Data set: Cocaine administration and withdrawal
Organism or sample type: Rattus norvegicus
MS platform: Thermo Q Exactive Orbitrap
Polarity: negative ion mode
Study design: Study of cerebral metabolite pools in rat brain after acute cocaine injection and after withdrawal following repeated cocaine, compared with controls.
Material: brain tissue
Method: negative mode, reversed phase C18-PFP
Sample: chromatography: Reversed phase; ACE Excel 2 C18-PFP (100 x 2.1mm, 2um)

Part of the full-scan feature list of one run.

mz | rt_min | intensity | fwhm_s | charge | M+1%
620.2 | 2.89 | 4.2e4 | 3 | 1 | 56
302.2 | 2.90 | 7.6e4 | 2 | 1 | 21
427.3 | 2.90 | 6.9e4 | 2 | 1 | 17
444.0 | 2.91 | 6.5e4 | 2 | 1 | 24
736.1 | 2.91 | 6.1e4 | 2 | 1 | 40
491.0 | 2.92 | 6.6e4 | 2 | 1 | 33
537.1 | 2.92 | 6.3e4 | 2 | 1 | 35
607.0 | 2.92 | 6.1e4 | 2 | - | -
898.0 | 2.92 | 6.0e4 | 3 | 1 | 39
360.1 | 2.93 | 5.4e5 | 5 | 1 | 18
245.1 | 2.93 | 3.7e5 | 2 | 1 | 15
607.9 | 2.93 | 7.3e4 | 3 | 1 | 26
371.1 | 2.93 | 6.7e4 | 3 | 1 | 23
720.4 | 2.93 | 5.9e4 | 3 | - | -
721.0 | 2.94 | 2.8e5 | 4 | 1 | 52
723.0 | 2.94 | 1.8e5 | 4 | 1 | 32
362.1 | 2.94 | 1.8e5 | 5 | 1 | 19
745.2 | 2.94 | 4.6e4 | 4 | 1 | 37
743.2 | 2.94 | 5.1e4 | 3 | 1 | 35
735.9 | 2.99 | 1.0e5 | 2 | 1 | 33
737.9 | 2.99 | 3.9e4 | 2 | 1 | 36
255.1 | 3.00 | 7.3e5 | 2 | 1 | 13
751.0 | 3.00 | 2.6e5 | 2 | 1 | 40
375.2 | 3.00 | 5.5e4 | 2 | 1 | 25
528.3 | 3.01 | 1.3e5 | 2 | 1 | 25
350.1 | 3.01 | 1.0e5 | 2 | 1 | 15
726.0 | 3.01 | 5.4e4 | 2 | 1 | 34
471.2 | 3.02 | 8.5e4 | 2 | 1 | 23
265.1 | 3.07 | 6.8e5 | 2 | 1 | 14
530.9 | 3.07 | 1.9e5 | 2 | 1 | 26
471.2 | 3.07 | 5.3e4 | 2 | - | -
293.1 | 3.09 | 1.6e5 | 2 | 1 | 17
226.1 | 3.11 | 9.9e4 | 2 | 1 | 19
242.0 | 3.12 | 8.0e5 | 2 | 1 | 14
244.0 | 3.12 | 7.8e5 | 2 | 1 | 11
486.8 | 3.12 | 2.4e5 | 2 | 1 | 32
484.8 | 3.12 | 1.4e5 | 2 | - | -
488.8 | 3.12 | 1.4e5 | 2 | 1 | 17
486.1 | 3.12 | 1.2e5 | 2 | - | -
509.0 | 3.12 | 7.7e4 | 2 | 1 | 32
507.0 | 3.12 | 4.0e4 | 4 | 1 | 34
511.0 | 3.13 | 4.4e4 | 2 | 1 | 28
528.3 | 3.14 | 2.4e5 | 2 | 1 | 24
409.3 | 3.26 | 4.7e4 | 2 | 1 | 22
337.1 | 3.27 | 1.0e5 | 2 | 1 | 24
431.2 | 3.39 | 4.8e4 | 2 | 1 | 23
787.7 | 3.43 | 5.7e4 | 3 | 1 | 27
783.2 | 3.44 | 5.7e4 | 3 | 1 | 23
895.1 | 3.45 | 9.0e4 | 3 | 1 | 29
329.2 | 3.49 | 5.2e4 | 3 | 1 | 24
801.7 | 3.51 | 5.8e4 | 3 | 1 | 27
451.4 | 3.60 | 1.6e5 | 2 | 1 | 25
513.1 | 3.60 | 1.6e5 | 2 | 1 | 29
915.7 | 3.68 | 5.1e4 | 3 | 1 | 44
257.2 | 3.75 | 4.9e4 | 2 | 1 | 14
997.8 | 3.75 | 5.0e4 | 3 | 1 | 34
973.8 | 3.79 | 1.5e5 | 4 | 1 | 34
984.8 | 3.80 | 4.9e4 | 2 | 1 | 38
969.3 | 3.81 | 1.2e5 | 4 | 1 | 39
457.2 | 3.83 | 1.1e5 | 2 | 1 | 24
988.3 | 3.85 | 7.9e4 | 4 | 1 | 32
987.7 | 3.86 | 1.5e5 | 2 | 1 | 36
413.3 | 3.93 | 4.4e4 | 2 | 1 | 33
981.3 | 3.96 | 6.7e4 | 4 | - | -
980.7 | 3.97 | 4.4e4 | 4 | - | -
158.2 | 4.06 | 2.6e6 | 2 | 1 | 9
157.4 | 4.06 | 5.9e5 | 2 | - | -
355.2 | 4.07 | 9.8e4 | 2 | 1 | 21
156.3 | 4.07 | 7.6e4 | 2 | - | -
487.3 | 4.11 | 1.0e6 | 2 | 1 | 26
243.2 | 4.11 | 2.7e5 | 2 | 1 | 4
975.4 | 4.11 | 1.3e5 | 2 | 1 | 54
509.3 | 4.11 | 1.2e5 | 3 | 1 | 32
997.4 | 4.11 | 7.2e4 | 2 | 1 | 60
444.3 | 4.12 | 3.9e4 | 2 | 1 | 27
283.2 | 4.14 | 1.8e5 | 2 | 1 | 20
444.2 | 4.17 | 7.2e4 | 2 | 1 | 27
415.2 | 4.17 | 7.1e4 | 2 | 1 | 20
393.3 | 4.18 | 4.4e5 | 2 | 1 | 22
196.2 | 4.18 | 6.9e4 | 2 | 1 | 10
395.3 | 4.25 | 1.2e5 | 2 | 1 | 22
279.2 | 4.31 | 5.2e4 | 2 | - | -
255.3 | 4.31 | 4.4e4 | 2 | 1 | 23
281.2 | 4.31 | 4.2e4 | 2 | 1 | 26
285.2 | 4.40 | 4.5e5 | 2 | 1 | 15
142.1 | 4.40 | 4.5e4 | 2 | - | -
307.2 | 4.40 | 4.0e4 | 2 | 1 | 23
395.3 | 4.43 | 5.7e4 | 2 | 1 | 20
309.3 | 4.46 | 7.9e4 | 2 | 1 | 21
471.3 | 4.46 | 7.5e4 | 2 | 1 | 26
444.3 | 4.46 | 4.3e4 | 2 | 1 | 30
471.4 | 4.51 | 1.1e5 | 2 | 1 | 25
493.3 | 4.51 | 4.1e4 | 2 | 1 | 28
333.3 | 4.54 | 2.5e5 | 2 | 1 | 23
157.1 | 4.60 | 5.3e4 | 2 | - | -
335.2 | 4.62 | 7.7e4 | 2 | 1 | 20
239.2 | 4.63 | 5.4e4 | 2 | 1 | 15
377.0 | 4.65 | 4.8e4 | 2 | 1 | 21
293.2 | 4.65 | 5.6e5 | 2 | 1 | 20
311.3 | 4.67 | 9.5e5 | 2 | 1 | 18
155.2 | 4.67 | 8.4e4 | 2 | - | -
333.2 | 4.67 | 7.8e4 | 2 | 1 | 23
243.1 | 4.68 | 2.2e5 | 2 | 1 | 18
305.1 | 4.69 | 6.7e4 | 2 | 1 | 20
335.2 | 4.72 | 5.9e4 | 2 | 1 | 22
357.2 | 4.72 | 6.4e4 | 2 | 1 | 25
377.2 | 4.74 | 1.2e5 | 2 | 1 | 21
380.0 | 4.81 | 1.2e5 | 2 | 1 | 31
382.0 | 4.81 | 6.7e4 | 2 | 1 | 29
422.3 | 4.82 | 7.0e4 | 2 | 1 | 26
379.3 | 4.84 | 4.1e4 | 2 | - | -
313.3 | 4.86 | 4.3e5 | 2 | 1 | 18
541.4 | 4.86 | 2.9e5 | 2 | 1 | 26
277.3 | 4.86 | 6.2e4 | 2 | 1 | 25
156.2 | 4.86 | 5.6e4 | 2 | - | -
213.2 | 4.86 | 4.7e4 | 2 | 1 | 16
857.2 | 4.86 | 4.0e4 | 3 | - | -
361.3 | 4.88 | 8.7e4 | 2 | 1 | 26
287.2 | 4.88 | 4.6e4 | 2 | 1 | 17
397.3 | 4.89 | 6.2e4 | 2 | 1 | 28
190.3 | 4.91 | 6.0e6 | 2 | 1 | 10
189.5 | 4.91 | 1.6e6 | 2 | - | -
241.2 | 4.91 | 6.7e5 | 2 | 1 | 17
188.5 | 4.91 | 1.9e5 | 2 | - | -
215.1 | 4.91 | 4.7e4 | 2 | 1 | 18
171.2 | 4.93 | 6.0e4 | 2 | 1 | 11
297.2 | 4.93 | 5.9e4 | 2 | 1 | 22
422.3 | 4.95 | 5.4e4 | 2 | 1 | 34
514.4 | 4.99 | 8.2e4 | 2 | 1 | 26
497.3 | 4.99 | 4.3e4 | 2 | 1 | 32
379.3 | 5.00 | 5.8e6 | 2 | 1 | 19
759.0 | 5.00 | 4.8e5 | 2 | 1 | 39
781.4 | 5.00 | 2.7e5 | 2 | 1 | 32
243.2 | 5.00 | 1.6e5 | 2 | 1 | 15
444.9 | 5.00 | 7.0e4 | 3 | - | -
401.2 | 5.00 | 5.2e4 | 2 | 1 | 33
241.2 | 5.01 | 2.6e5 | 2 | 1 | 19
407.4 | 5.02 | 7.9e5 | 2 | 1 | 27
491.1 | 5.02 | 6.6e4 | 2 | 1 | 23
809.5 | 5.02 | 6.4e4 | 2 | 1 | 43
837.6 | 5.02 | 4.2e4 | 2 | 1 | 80
267.2 | 5.02 | 3.9e4 | 2 | 1 | 24
279.2 | 5.03 | 6.3e4 | 2 | 1 | 9
223.2 | 5.03 | 5.8e4 | 2 | 1 | 17
299.0 | 5.03 | 5.4e4 | 2 | 1 | 18
227.2 | 5.04 | 4.7e4 | 2 | 1 | 19
235.2 | 5.04 | 4.2e4 | 2 | 1 | 14
243.2 | 5.04 | 1.7e6 | 2 | 1 | 14
221.2 | 5.07 | 1.7e6 | 2 | 1 | 15
269.2 | 5.07 | 2.3e5 | 3 | 1 | 18
316.2 | 5.07 | 4.8e4 | 2 | - | -
194.1 | 5.07 | 4.5e4 | 1 | - | -
277.2 | 5.07 | 5.5e5 | 1 | 1 | 18
197.2 | 5.07 | 1.1e5 | 2 | 1 | 13
255.2 | 5.07 | 1.1e5 | 2 | 1 | 13
327.3 | 5.07 | 5.3e4 | 3 | 1 | 22
249.1 | 5.10 | 2.4e5 | 2 | 1 | 21
315.3 | 5.11 | 5.8e4 | 3 | - | -
271.3 | 5.12 | 5.7e5 | 2 | 1 | 15
241.2 | 5.13 | 2.1e5 | 2 | 1 | 16
681.2 | 5.13 | 6.5e4 | 2 | 1 | 34
317.2 | 5.13 | 2.6e5 | 2 | 1 | 19
659.3 | 5.13 | 1.5e5 | 2 | 1 | 31
295.3 | 5.14 | 1.7e5 | 3 | 1 | 21
635.3 | 5.15 | 5.8e5 | 2 | 1 | 29
657.3 | 5.15 | 1.5e5 | 2 | 1 | 33
319.3 | 5.15 | 4.0e4 | 4 | 1 | 36
457.3 | 5.15 | 3.9e4 | 2 | 1 | 37
223.2 | 5.16 | 2.2e6 | 2 | 1 | 15
391.4 | 5.16 | 1.5e5 | 1 | 1 | 30
247.2 | 5.17 | 9.6e6 | 1 | 1 | 17
363.3 | 5.17 | 1.1e6 | 2 | 1 | 17
211.2 | 5.17 | 2.7e5 | 1 | 1 | 14
470.7 | 5.17 | 4.3e4 | 2 | 1 | 35
199.2 | 5.17 | 1.1e6 | 2 | 1 | 12
293.0 | 5.17 | 9.5e4 | 2 | 1 | 14
281.3 | 5.17 | 8.3e4 | 2 | - | -
297.3 | 5.18 | 5.4e5 | 2 | - | -
661.3 | 5.18 | 4.8e5 | 2 | 1 | 27
683.3 | 5.18 | 9.5e4 | 2 | 1 | 29
330.4 | 5.18 | 7.6e4 | 1 | - | -
285.3 | 5.19 | 6.4e4 | 2 | - | -
397.2 | 5.20 | 8.1e4 | 2 | 1 | 31
265.2 | 5.22 | 8.9e4 | 2 | - | -
357.0 | 5.22 | 5.9e4 | 2 | - | -
261.2 | 5.22 | 4.7e4 | 2 | - | -
225.2 | 5.23 | 6.1e6 | 2 | 1 | 16
297.2 | 5.23 | 4.6e5 | 2 | - | -
271.1 | 5.23 | 6.4e4 | 2 | - | -
474.8 | 5.23 | 8.4e4 | 2 | 1 | 14
237.2 | 5.23 | 8.3e4 | 3 | - | -
273.2 | 5.23 | 7.8e4 | 2 | 1 | 21
249.2 | 5.24 | 1.6e7 | 2 | 1 | 16
498.9 | 5.24 | 3.6e5 | 1 | 1 | 32
294.8 | 5.24 | 2.0e5 | 1 | 1 | 29
462.8 | 5.24 | 1.3e5 | 1 | - | -
871.3 | 5.24 | 5.8e4 | 8 | - | -
464.1 | 5.24 | 5.6e4 | 2 | 1 | 15
441.3 | 5.24 | 5.4e4 | 1 | - | -
860.3 | 5.24 | 4.6e4 | 8 | - | -
497.6 | 5.24 | 4.5e4 | 3 | - | -
475.4 | 5.24 | 4.0e4 | 3 | - | -
213.2 | 5.25 | 1.2e7 | 2 | 1 | 14
299.2 | 5.25 | 1.9e6 | 2 | 1 | 22
259.0 | 5.25 | 8.1e4 | 2 | - | -
932.1 | 5.25 | 7.0e4 | 4 | - | -
591.3 | 5.25 | 5.3e4 | 2 | 1 | 55
426.4 | 5.25 | 5.1e4 | 2 | - | -
233.2 | 5.26 | 5.9e4 | 2 | - | -
385.0 | 5.26 | 4.3e4 | 3 | - | -
275.2 | 5.27 | 2.3e6 | 2 | 1 | 21
399.1 | 5.27 | 1.3e5 | 2 | - | -
263.3 | 5.27 | 4.7e4 | 2 | - | -
321.1 | 5.27 | 4.0e4 | 4 | 1 | 20
931.9 | 5.27 | 6.8e4 | 5 | 1 | 39
251.2 | 5.28 | 3.0e6 | 2 | 1 | 17
311.2 | 5.28 | 5.2e5 | 2 | 1 | 21
872.3 | 5.28 | 6.3e4 | 4 | - | -
859.3 | 5.28 | 5.7e4 | 7 | - | -
239.2 | 5.29 | 1.0e6 | 2 | 1 | 18
848.2 | 5.29 | 5.2e5 | 17 | - | -
291.3 | 5.29 | 6.6e4 | 2 | - | -
887.3 | 5.29 | 6.4e4 | 8 | - | -
269.2 | 5.29 | 4.0e4 | 2 | 1 | 25
617.3 | 5.29 | 4.1e5 | 1 | 1 | 37
820.3 | 5.29 | 6.0e4 | 12 | - | -
254.4 | 5.30 | 2.0e6 | 1 | - | -
593.3 | 5.30 | 4.4e5 | 2 | 1 | 29
846.8 | 5.30 | 4.6e4 | 3 | - | -
644.6 | 5.30 | 4.2e4 | 4 | - | -
808.3 | 5.30 | 1.7e5 | 17 | 1 | 40
870.0 | 5.30 | 6.0e4 | 8 | - | -
353.2 | 5.30 | 4.8e4 | 1 | - | -
346.3 | 5.30 | 4.1e4 | 2 | - | -
227.2 | 5.31 | 9.1e6 | 1 | 1 | 14
505.0 | 5.31 | 9.3e4 | 1 | - | -
455.1 | 5.31 | 9.0e4 | 3 | - | -
833.4 | 5.31 | 8.7e4 | 30 | 1 | 68
273.0 | 5.31 | 6.4e4 | 1 | - | -
301.2 | 5.32 | 1.7e7 | 2 | 1 | 21
569.4 | 5.32 | 1.7e5 | 1 | 1 | 41
632.7 | 5.32 | 5.2e4 | 4 | - | -
277.2 | 5.32 | 1.3e7 | 2 | 1 | 20
602.9 | 5.32 | 3.4e5 | 1 | - | -
322.9 | 5.32 | 1.7e5 | 2 | - | -
577.9 | 5.32 | 1.6e5 | 2 | - | -
579.8 | 5.32 | 9.0e4 | 1 | - | -
265.3 | 5.33 | 1.7e5 | 3 | 1 | 20
554.3 | 5.33 | 1.5e5 | 2 | 1 | 52
530.2 | 5.33 | 1.3e5 | 2 | - | -
845.8 | 5.33 | 5.2e4 | 5 | - | -
295.3 | 5.33 | 4.8e4 | 3 | - | -
325.2 | 5.33 | 5.5e5 | 2 | 1 | 13
324.2 | 5.33 | 1.7e5 | 2 | - | -
351.2 | 5.33 | 1.2e5 | 3 | - | -
531.7 | 5.33 | 8.6e4 | 2 | 1 | 43
585.4 | 5.33 | 8.4e4 | 2 | 1 | 18
403.4 | 5.33 | 4.8e4 | 4 | 1 | 33
359.4 | 5.33 | 4.7e4 | 2 | - | -
253.2 | 5.34 | 7.1e7 | 2 | 1 | 17
506.9 | 5.34 | 6.1e6 | 2 | 1 | 28
298.9 | 5.34 | 1.5e6 | 2 | - | -
494.5 | 5.34 | 2.1e5 | 2 | - | -
798.6 | 5.34 | 9.1e4 | 2 | 1 | 17
700.9 | 5.34 | 5.2e4 | 2 | - | -
701.6 | 5.34 | 4.1e4 | 2 | 1 | 48
383.3 | 5.34 | 3.8e4 | 4 | - | -
619.3 | 5.35 | 7.6e5 | 2 | 1 | 35
506.1 | 5.35 | 3.9e5 | 2 | - | -
873.5 | 5.35 | 1.0e5 | 2 | - | -
520.2 | 5.35 | 7.5e4 | 2 | - | -
496.2 | 5.35 | 6.2e4 | 4 | 1 | 46
241.3 | 5.36 | 2.5e6 | 2 | 1 | 18
595.3 | 5.36 | 9.7e5 | 2 | 1 | 32
286.9 | 5.36 | 5.1e4 | 3 | - | -
931.6 | 5.36 | 3.8e4 | 6 | - | -
822.3 | 5.36 | 1.0e5 | 3 | - | -
819.3 | 5.36 | 7.9e4 | 12 | - | -
872.5 | 5.37 | 9.4e4 | 1 | - | -
618.8 | 5.37 | 7.1e4 | 2 | - | -
630.9 | 5.37 | 4.3e4 | 4 | - | -
327.3 | 5.37 | 1.9e6 | 2 | 1 | 22
784.9 | 5.37 | 1.1e5 | 1 | 1 | 27
726.7 | 5.37 | 4.4e4 | 4 | - | -
279.2 | 5.38 | 3.8e7 | 2 | 1 | 19
303.2 | 5.38 | 2.1e7 | 2 | 1 | 23
582.8 | 5.38 | 1.9e6 | 2 | 1 | 35
559.0 | 5.38 | 1.8e6 | 1 | 1 | 49
481.3 | 5.38 | 8.1e5 | 2 | 1 | 34
606.9 | 5.38 | 7.3e5 | 2 | - | -
558.2 | 5.38 | 6.3e5 | 2 | - | -
324.9 | 5.38 | 5.6e5 | 2 | 1 | 20
582.0 | 5.38 | 3.9e5 | 2 | - | -
606.2 | 5.38 | 3.4e5 | 2 | - | -
339.3 | 5.38 | 2.6e5 | 2 | 1 | 22
348.8 | 5.38 | 1.7e5 | 2 | 1 | 19
605.2 | 5.38 | 1.2e5 | 2 | - | -
632.6 | 5.38 | 9.2e4 | 4 | - | -
821.4 | 5.38 | 9.0e4 | 4 | - | -
634.8 | 5.38 | 6.3e4 | 2 | - | -
611.0 | 5.38 | 5.3e4 | 3 | - | -
556.8 | 5.38 | 4.8e4 | 2 | - | -
861.5 | 5.39 | 1.9e5 | 3 | - | -
725.0 | 5.39 | 7.9e4 | 2 | 1 | 43
638.4 | 5.39 | 6.5e4 | 3 | 1 | 49
313.1 | 5.39 | 5.8e4 | 2 | 1 | 22
847.6 | 5.40 | 1.6e5 | 4 | - | -
291.3 | 5.40 | 5.1e4 | 3 | - | -
267.3 | 5.40 | 4.5e6 | 2 | 1 | 18
887.1 | 5.40 | 9.5e4 | 5 | - | -
329.3 | 5.41 | 7.3e6 | 2 | 1 | 22
863.2 | 5.41 | 1.4e5 | 12 | - | -
658.7 | 5.41 | 8.8e4 | 1 | 1 | 50
381.2 | 5.41 | 4.9e4 | 2 | - | -
775.0 | 5.41 | 4.9e4 | 3 | 1 | 73
375.1 | 5.41 | 4.4e4 | 4 | - | -
221.2 | 5.41 | 4.2e4 | 2 | - | -
351.3 | 5.41 | 1.9e5 | 3 | - | -
660.8 | 5.41 | 5.4e4 | 2 | - | -
286.5 | 5.42 | 1.0e5 | 2 | - | -
759.6 | 5.42 | 4.8e4 | 4 | - | -
305.3 | 5.43 | 6.9e6 | 2 | 1 | 25
522.3 | 5.43 | 2.2e5 | 2 | 1 | 55
832.4 | 5.43 | 1.3e5 | 6 | - | -
611.8 | 5.43 | 7.4e4 | 2 | - | -
856.1 | 5.43 | 5.5e4 | 4 | - | -
317.2 | 5.43 | 4.3e4 | 3 | - | -
519.2 | 5.43 | 4.0e4 | 3 | - | -
255.2 | 5.43 | 7.2e7 | 2 | 1 | 18
510.9 | 5.43 | 9.2e6 | 2 | 1 | 24
300.9 | 5.43 | 1.4e6 | 2 | 1 | 13
509.9 | 5.43 | 9.2e5 | 3 | - | -
560.7 | 5.43 | 6.3e5 | 2 | - | -
559.7 | 5.43 | 1.6e5 | 2 | - | -
288.0 | 5.43 | 6.4e4 | 1 | - | -
533.6 | 5.43 | 6.0e4 | 2 | - | -
597.3 | 5.43 | 5.9e4 | 3 | 1 | 54
870.2 | 5.43 | 4.9e4 | 4 | - | -
352.3 | 5.43 | 4.7e4 | 4 | - | -
637.3 | 5.43 | 4.5e4 | 4 | - | -
795.3 | 5.43 | 4.1e4 | 2 | - | -
692.6 | 5.43 | 4.0e4 | 4 | - | -
851.5 | 5.43 | 4.0e4 | 3 | - | -
835.4 | 5.43 | 3.9e4 | 2 | - | -
932.0 | 5.44 | 4.8e4 | 2 | - | -
601.1 | 5.44 | 4.3e4 | 2 | - | -
473.3 | 5.45 | 2.8e6 | 2 | 1 | 25
293.3 | 5.45 | 1.1e5 | 2 | 1 | 21
534.8 | 5.45 | 6.2e4 | 3 | - | -
810.3 | 5.45 | 5.8e4 | 4 | - | -
587.1 | 5.45 | 5.1e4 | 4 | - | -
537.0 | 5.45 | 2.3e5 | 2 | - | -
850.3 | 5.45 | 1.3e5 | 8 | - | -
562.2 | 5.46 | 3.0e6 | 2 | - | -
727.0 | 5.46 | 2.5e5 | 2 | - | -
498.3 | 5.46 | 2.1e5 | 2 | - | -
447.5 | 5.46 | 1.5e5 | 2 | - | -
585.5 | 5.46 | 9.8e4 | 3 | - | -
439.3 | 5.46 | 8.3e4 | 2 | - | -
613.3 | 5.46 | 7.7e4 | 3 | - | -
379.1 | 5.46 | 6.4e4 | 4 | 1 | 36
882.4 | 5.46 | 4.1e4 | 2 | - | -
806.9 | 5.46 | 3.9e4 | 2 | - | -
281.3 | 5.47 | 8.6e7 | 2 | 1 | 21
562.9 | 5.47 | 1.2e7 | 2 | 1 | 35
327.0 | 5.47 | 1.7e6 | 2 | 1 | 25
728.2 | 5.47 | 2.2e5 | 2 | 1 | 25
875.4 | 5.47 | 2.1e5 | 10 | - | -
824.5 | 5.47 | 9.5e4 | 3 | - | -
364.5 | 5.47 | 9.1e4 | 4 | - | -
268.3 | 5.47 | 7.2e4 | 2 | - | -
843.8 | 5.47 | 6.9e4 | 2 | - | -
285.4 | 5.47 | 6.2e4 | 5 | - | -
902.7 | 5.47 | 5.8e4 | 3 | - | -
836.4 | 5.47 | 4.9e4 | 5 | - | -
354.9 | 5.47 | 4.6e4 | 2 | - | -
640.4 | 5.47 | 1.5e5 | 2 | 1 | 54
628.4 | 5.47 | 7.9e4 | 7 | 1 | 48
931.4 | 5.47 | 3.9e4 | 5 | 1 | 92
875.1 | 5.48 | 1.5e5 | 4 | - | -
857.4 | 5.48 | 6.0e4 | 4 | - | -
552.1 | 5.48 | 5.3e4 | 2 | - | -
638.2 | 5.48 | 3.9e4 | 4 | - | -
331.3 | 5.49 | 3.2e6 | 4 | 1 | 25
269.3 | 5.49 | 2.8e6 | 4 | - | -
248.2 | 5.49 | 2.1e5 | 2 | 1 | 23
314.9 | 5.49 | 6.0e4 | 2 | - | -
823.1 | 5.49 | 5.2e4 | 3 | - | -
302.5 | 5.50 | 7.5e4 | 2 | 1 | 25
820.3 | 5.50 | 5.7e4 | 13 | - | -
205.2 | 5.51 | 8.3e5 | 2 | 1 | 17
450.3 | 5.51 | 1.9e5 | 2 | 1 | 28
808.3 | 5.51 | 1.5e5 | 7 | 1 | 56
832.6 | 5.51 | 1.2e5 | 10 | 1 | 53
270.4 | 5.51 | 5.4e5 | 4 | 1 | 14
319.4 | 5.51 | 7.2e4 | 2 | 1 | 18
890.2 | 5.51 | 4.0e4 | 6 | 1 | 86
307.3 | 5.52 | 5.5e5 | 2 | 1 | 23
627.3 | 5.52 | 1.4e5 | 8 | - | -
872.3 | 5.52 | 9.9e4 | 10 | - | -
